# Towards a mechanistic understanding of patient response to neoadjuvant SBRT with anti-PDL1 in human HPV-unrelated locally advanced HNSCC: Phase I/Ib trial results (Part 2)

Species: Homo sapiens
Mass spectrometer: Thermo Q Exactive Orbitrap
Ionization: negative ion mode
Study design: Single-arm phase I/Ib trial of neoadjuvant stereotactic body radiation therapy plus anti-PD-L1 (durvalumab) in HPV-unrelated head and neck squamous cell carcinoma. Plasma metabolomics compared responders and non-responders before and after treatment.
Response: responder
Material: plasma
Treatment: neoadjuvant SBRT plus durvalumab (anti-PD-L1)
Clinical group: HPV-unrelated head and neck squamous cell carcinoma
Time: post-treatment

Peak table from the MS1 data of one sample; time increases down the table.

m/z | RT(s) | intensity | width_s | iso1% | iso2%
166.923 | 106 | 2.0e4 | 2 | - | -
313.166 | 106 | 2.0e4 | 7 | - | -
281.139 | 106 | 1.6e4 | 3 | - | -
82.040 | 106 | 1.1e5 | 20 | - | -
234.975 | 106 | 9.2e4 | 5 | - | -
164.926 | 106 | 7.1e4 | 3 | - | -
172.993 | 106 | 7.0e4 | 4 | - | -
328.162 | 106 | 6.9e4 | 2 | - | -
235.973 | 106 | 6.4e4 | 5 | - | -
105.044 | 106 | 6.3e4 | 17 | - | -
417.213 | 106 | 6.2e4 | 2 | - | -
223.097 | 106 | 5.1e4 | 2 | - | -
231.123 | 106 | 4.8e4 | 5 | - | -
160.938 | 106 | 4.8e4 | 4 | - | -
177.967 | 106 | 4.8e4 | 5 | - | -
509.239 | 106 | 4.5e4 | 3 | - | -
221.957 | 106 | 4.3e4 | 4 | - | -
149.936 | 106 | 3.9e4 | 3 | - | -
236.971 | 106 | 3.7e4 | 5 | - | -
146.922 | 106 | 3.4e4 | 4 | - | -
193.926 | 106 | 3.4e4 | 12 | - | -
163.951 | 106 | 3.2e4 | 17 | - | -
283.155 | 106 | 3.1e4 | 6 | - | -
411.185 | 106 | 2.9e4 | 3 | - | -
241.057 | 106 | 2.7e4 | 4 | - | -
514.285 | 106 | 2.6e4 | 2 | - | -
90.932 | 106 | 2.6e4 | 2 | - | -
231.160 | 106 | 2.5e4 | 5 | - | -
99.044 | 106 | 2.4e4 | 20 | - | -
136.039 | 106 | 2.3e4 | 7 | - | -
160.953 | 106 | 2.2e4 | 5 | - | -
162.933 | 106 | 1.8e4 | 5 | - | -
208.939 | 106 | 1.5e4 | 2 | - | -
443.156 | 107 | 1.7e5 | 1 | - | -
464.301 | 107 | 1.6e5 | 3 | 28 | -
216.124 | 107 | 1.1e5 | 2 | - | -
183.102 | 107 | 9.3e4 | 8 | - | -
230.139 | 107 | 8.8e4 | 1 | - | -
179.070 | 107 | 7.3e4 | 3 | - | -
627.375 | 107 | 6.3e4 | 2 | - | -
207.065 | 107 | 5.3e4 | 4 | - | -
195.065 | 107 | 5.2e4 | 4 | - | -
220.960 | 107 | 4.9e4 | 5 | - | -
321.147 | 107 | 4.8e4 | 3 | - | -
497.276 | 107 | 4.8e4 | 2 | - | -
248.150 | 107 | 4.3e4 | 2 | - | -
237.077 | 107 | 3.2e4 | 4 | - | -
192.928 | 107 | 3.2e4 | 3 | - | -
353.032 | 107 | 3.2e4 | 4 | - | -
151.075 | 107 | 2.8e4 | 1 | - | -
133.065 | 107 | 2.8e4 | 2 | - | -
342.000 | 107 | 2.3e4 | 6 | - | -
93.000 | 107 | 2.2e4 | 5 | - | -
127.112 | 107 | 2.2e4 | 3 | - | -
341.003 | 107 | 2.0e4 | 4 | - | -
180.972 | 107 | 1.6e4 | 4 | - | -
161.063 | 107 | 1.4e4 | 3 | - | -
227.038 | 107 | 5.8e4 | 2 | - | -
313.120 | 107 | 2.3e4 | 4 | - | -
269.013 | 107 | 2.3e4 | 2 | - | -
248.080 | 108 | 1.3e5 | 2 | 34 | -
141.091 | 108 | 6.5e4 | 3 | - | -
363.061 | 108 | 5.3e4 | 4 | - | -
231.033 | 108 | 4.1e4 | 3 | - | -
226.145 | 108 | 2.1e4 | 2 | - | -
139.075 | 108 | 1.7e4 | 6 | - | -
163.839 | 108 | 1.1e4 | 2 | - | -
505.208 | 108 | 1.4e5 | 1 | - | -
225.113 | 108 | 1.0e5 | 2 | - | -
252.100 | 108 | 7.2e4 | 1 | - | -
471.242 | 108 | 5.3e4 | 2 | - | -
399.185 | 108 | 4.2e4 | 2 | - | -
273.171 | 108 | 3.5e4 | 5 | - | -
223.101 | 108 | 2.7e4 | 2 | - | -
307.065 | 108 | 1.4e4 | 4 | - | -
300.043 | 109 | 6.0e4 | 4 | - | -
115.919 | 109 | 5.0e4 | 8 | - | -
371.190 | 109 | 4.9e4 | 2 | - | -
301.041 | 109 | 4.3e4 | 4 | - | -
168.102 | 109 | 4.1e4 | 3 | - | -
114.933 | 109 | 3.7e4 | 30 | - | -
144.922 | 109 | 3.0e4 | 7 | - | -
118.926 | 109 | 2.8e4 | 18 | - | -
297.065 | 109 | 2.8e4 | 7 | - | -
287.150 | 109 | 2.5e4 | 3 | - | -
76.968 | 109 | 2.3e4 | 4 | - | -
209.085 | 109 | 1.9e4 | 3 | - | -
167.107 | 109 | 1.8e4 | 4 | - | -
152.967 | 109 | 1.5e4 | 4 | - | -
159.938 | 109 | 1.4e4 | 6 | - | -
205.086 | 109 | 1.2e4 | 4 | - | -
165.836 | 109 | 1.2e4 | 2 | - | -
94.970 | 109 | 1.0e4 | 5 | - | -
221.067 | 109 | 1.6e5 | 6 | - | -
117.927 | 109 | 1.1e5 | 35 | - | -
237.113 | 109 | 7.1e4 | 2 | - | -
427.216 | 109 | 5.0e4 | 2 | - | -
211.097 | 109 | 3.5e4 | 3 | - | -
297.134 | 109 | 2.3e4 | 2 | - | -
495.260 | 109 | 2.1e4 | 4 | - | -
